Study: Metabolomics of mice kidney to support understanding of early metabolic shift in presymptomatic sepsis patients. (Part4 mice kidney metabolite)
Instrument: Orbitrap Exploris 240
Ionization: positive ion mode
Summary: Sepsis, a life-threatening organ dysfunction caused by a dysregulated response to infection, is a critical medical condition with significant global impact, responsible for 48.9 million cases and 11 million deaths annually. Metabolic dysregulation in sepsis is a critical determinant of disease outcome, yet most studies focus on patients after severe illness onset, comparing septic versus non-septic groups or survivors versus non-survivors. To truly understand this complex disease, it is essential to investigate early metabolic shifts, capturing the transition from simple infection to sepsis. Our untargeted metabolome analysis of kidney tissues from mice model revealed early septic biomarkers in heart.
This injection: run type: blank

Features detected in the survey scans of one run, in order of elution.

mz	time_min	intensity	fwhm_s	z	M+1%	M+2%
135.080	10.62	1.2e5	11	-	-	-
572.454	10.62	1.1e5	3	-	-	-
136.062	10.62	6.7e4	25	-	-	-
513.419	10.63	2.3e5	7	-	-	-
457.400	10.63	1.2e5	3	-	-	-
210.110	10.63	9.8e4	12	-	-	-
415.211	10.63	8.5e4	30	-	-	-
97.101	10.63	7.7e4	29	-	-	-
113.096	10.63	7.5e4	51	-	-	-
173.117	10.64	2.6e5	7	-	-	-
361.307	10.64	1.4e5	3	-	-	-
223.088	10.64	9.6e4	3	-	-	-
571.430	10.64	8.8e4	26	-	-	-
368.220	10.64	8.8e4	3	-	-	-
518.813	10.64	8.5e4	98	-	-	-
331.889	10.64	6.7e4	7	-	-	-
188.128	10.65	2.7e5	5	-	-	-
352.246	10.65	1.9e5	5	-	-	-
771.477	10.65	1.1e5	5	2	61	-
187.133	10.65	1.0e5	13	-	-	-
649.304	10.65	9.6e4	144	-	-	-
86.060	10.65	8.9e4	92	-	-	-
142.123	10.65	8.5e4	10	-	-	-
163.075	10.65	7.7e4	20	-	-	-
300.016	10.65	7.1e4	3	-	-	-
341.209	10.66	1.5e5	5	-	-	-
125.032	10.66	9.8e4	246	-	-	-
281.912	10.66	8.8e4	45	-	-	-
67.054	10.66	7.3e4	5	-	-	-
481.817	10.66	6.9e4	6	-	-	-
422.311	10.66	6.7e4	22	-	-	-
776.573	10.67	1.4e5	5	-	-	-
749.463	10.67	1.3e5	6	2	71	-
277.180	10.67	9.3e4	89	-	-	-
363.311	10.67	9.0e4	7	-	-	-
318.264	10.67	8.1e4	14	-	-	-
760.463	10.67	7.9e4	16	-	-	-
359.243	10.67	6.8e4	13	-	-	-
380.337	10.68	1.3e5	22	-	-	-
457.350	10.68	1.1e5	3	-	-	-
559.289	10.68	8.2e4	3	-	-	-
233.175	10.68	7.4e4	11	-	-	-
294.866	10.68	7.0e4	7	-	-	-
103.050	10.68	6.4e4	24	-	-	-
143.070	10.68	6.2e4	5	-	-	-
103.075	10.68	6.0e4	9	-	-	-
483.377	10.69	1.0e5	19	-	-	-
337.272	10.69	8.1e4	124	-	-	-
139.075	10.69	7.2e4	18	-	-	-
135.102	10.69	7.0e4	5	-	-	-
551.346	10.69	6.7e4	9	-	-	-
440.268	10.69	6.3e4	7	-	-	-
157.084	10.69	6.3e4	12	-	-	-
527.402	10.69	5.6e4	10	-	-	-
732.547	10.70	2.4e5	5	1	42	-
727.451	10.70	2.0e5	5	2	91	-
716.438	10.70	6.5e4	6	-	-	-
285.206	10.70	6.4e4	16	-	-	-
261.221	10.72	1.9e5	5	-	-	-
193.143	10.72	8.1e4	82	-	-	-
215.126	10.72	7.3e4	7	-	-	-
174.962	10.72	5.9e4	11	-	-	-
705.437	10.73	3.1e5	6	2	72	-
401.337	10.73	1.8e5	6	-	-	-
211.094	10.73	7.6e4	3	-	-	-
488.660	10.73	7.3e4	13	-	-	-
511.327	10.73	6.2e4	7	-	-	-
225.111	10.73	6.2e4	11	-	-	-
85.101	10.75	1.1e5	59	-	-	-
134.959	10.75	6.9e4	13	-	-	-
335.279	10.75	6.2e4	5	-	-	-
683.424	10.76	4.1e5	5	2	77	-
282.204	10.76	8.3e4	78	-	-	-
154.123	10.76	6.4e4	18	-	-	-
114.055	10.76	5.8e4	7	-	-	-
804.490	10.77	8.7e4	12	-	-	-
136.062	10.77	6.4e4	12	-	-	-
447.418	10.77	6.0e4	13	-	-	-
215.070	10.77	5.8e4	5	-	-	-
337.932	10.77	5.5e4	7	-	-	-
350.947	10.78	7.4e4	36	-	-	-
88.087	10.78	5.3e4	7	-	-	-
661.411	10.79	4.5e5	6	2	91	-
109.065	10.79	8.5e4	31	-	-	-
193.159	10.79	6.4e4	11	-	-	-
576.378	10.80	2.8e5	4	-	-	-
281.210	10.80	7.2e4	17	-	-	-
355.287	10.80	6.3e4	6	-	-	-
195.101	10.80	6.0e4	6	-	-	-
369.384	10.80	5.8e4	7	-	-	-
758.570	10.80	5.4e4	5	-	-	-
760.542	10.81	8.4e4	3	-	-	-
579.362	10.81	8.0e4	5	-	-	-
284.267	10.81	7.0e4	11	-	-	-
246.178	10.81	6.8e4	23	-	-	-
716.437	10.81	6.3e4	8	-	-	-
210.110	10.81	5.9e4	9	-	-	-
336.311	10.83	6.8e4	21	-	-	-
702.413	10.84	1.2e5	97	-	-	-
319.284	10.84	1.2e5	20	-	-	-
469.329	10.84	7.5e4	24	-	-	-
233.175	10.84	6.9e4	7	-	-	-
386.135	10.84	6.6e4	8	-	-	-
158.964	10.84	6.4e4	7	-	-	-
529.383	10.84	6.3e4	5	-	-	-
193.122	10.85	8.6e4	42	-	-	-
337.330	10.85	7.9e4	11	-	-	-
246.243	10.85	7.1e4	7	-	-	-
632.277	10.85	6.9e4	7	-	-	-
358.308	10.86	1.0e5	11	-	-	-
507.369	10.86	9.6e4	5	-	-	-
548.453	10.86	7.8e4	5	-	-	-
89.964	10.86	6.8e4	22	-	-	-
150.112	10.86	5.8e4	14	-	-	-
368.425	10.87	3.4e5	51	-	-	-
716.517	10.87	1.5e5	10	-	-	-
485.357	10.87	1.1e5	4	-	-	-
624.443	10.87	9.3e4	7	-	-	-
183.138	10.87	8.8e4	59	-	-	-
257.248	10.87	7.8e4	23	-	-	-
313.310	10.87	7.5e4	5	-	-	-
670.233	10.87	7.1e4	11	-	-	-
265.253	10.87	5.5e4	6	-	-	-
424.364	10.88	3.8e5	7	-	-	-
336.326	10.88	3.4e5	13	-	-	-
185.154	10.88	6.1e4	5	-	-	-
673.493	10.88	5.7e4	3	-	-	-
230.183	10.89	8.4e4	25	-	-	-
153.127	10.89	8.2e4	7	-	-	-
294.866	10.89	7.0e4	11	-	-	-
207.159	10.89	5.4e4	7	-	-	-
463.343	10.90	1.2e5	5	2	62	-
369.429	10.90	1.1e5	47	-	-	-
363.311	10.90	9.6e4	7	-	-	-
249.206	10.90	8.9e4	8	-	-	-
602.430	10.90	8.7e4	7	-	-	-
291.232	10.90	8.6e4	5	-	-	-
580.417	10.90	8.3e4	5	-	-	-
172.170	10.90	7.1e4	56	-	-	-
564.359	10.90	7.0e4	30	-	-	-
237.185	10.90	6.5e4	8	-	-	-
177.956	10.90	5.8e4	5	-	-	-
361.222	10.90	5.8e4	5	-	-	-
67.054	10.90	5.3e4	6	-	-	-
540.447	10.91	3.4e5	6	1	26	-
620.404	10.91	2.2e5	4	-	-	-
193.970	10.91	7.5e4	7	-	-	-
587.869	10.91	7.4e4	10	-	-	-
129.055	10.91	6.8e4	4	-	-	-
158.964	10.91	6.4e4	5	-	-	-
628.463	10.92	2.6e5	7	1	34	-
441.330	10.92	1.7e5	4	-	-	-
136.990	10.92	8.1e4	62	-	-	-
119.085	10.92	6.0e4	6	-	-	-
168.102	10.92	5.9e4	8	-	-	-
237.148	10.92	5.3e4	6	-	-	-
701.408	10.94	1.7e5	189	-	-	-
702.536	10.94	8.5e4	7	-	-	-
461.363	10.94	8.4e4	22	-	-	-
502.840	10.94	7.4e4	35	-	-	-
144.102	10.94	6.8e4	8	-	-	-
215.070	10.94	6.5e4	7	-	-	-
820.599	10.95	8.8e4	4	-	-	-
149.961	10.95	7.5e4	3	-	-	-
199.133	10.95	6.5e4	6	-	-	-
421.340	10.96	1.3e5	5	-	-	-
536.390	10.96	1.2e5	6	-	-	-
397.304	10.96	1.0e5	4	-	-	-
300.290	10.96	7.6e4	9	-	-	-
253.142	10.96	7.1e4	26	-	-	-
584.437	10.97	2.9e5	7	1	35	-
535.335	10.97	9.3e4	63	-	-	-
514.377	10.97	8.6e4	4	-	-	-
558.403	10.97	7.7e4	5	-	-	-
507.794	10.97	7.1e4	5	-	-	-
229.143	10.97	5.9e4	5	-	-	-
776.573	10.98	1.5e5	6	1	63	-
468.290	10.98	1.3e5	5	-	-	-
197.117	10.98	6.9e4	13	-	-	-
584.473	10.99	1.7e5	7	-	-	-
70.073	10.99	7.3e4	53	-	-	-
143.107	10.99	7.1e4	11	-	-	-
422.311	10.99	6.5e4	10	-	-	-
359.242	10.99	6.2e4	4	-	-	-
732.547	11.00	3.5e5	5	1	41	-
664.428	11.00	1.3e5	3	-	-	-
318.264	11.00	8.8e4	9	-	-	-
469.295	11.00	8.6e4	22	-	-	-
88.022	11.00	7.8e4	36	-	-	-
369.384	11.00	7.8e4	6	-	-	-
695.499	11.00	7.1e4	9	-	-	-
423.275	11.00	5.7e4	5	-	-	-
492.364	11.01	7.5e4	5	-	-	-
242.248	11.02	1.0e5	4	-	-	-
265.253	11.02	8.3e4	12	-	-	-
163.075	11.02	8.2e4	15	-	-	-
716.437	11.02	7.4e4	16	-	-	-
139.075	11.02	6.8e4	11	-	-	-
688.521	11.03	4.8e5	5	1	41	-
255.232	11.03	4.3e5	5	1	15	-
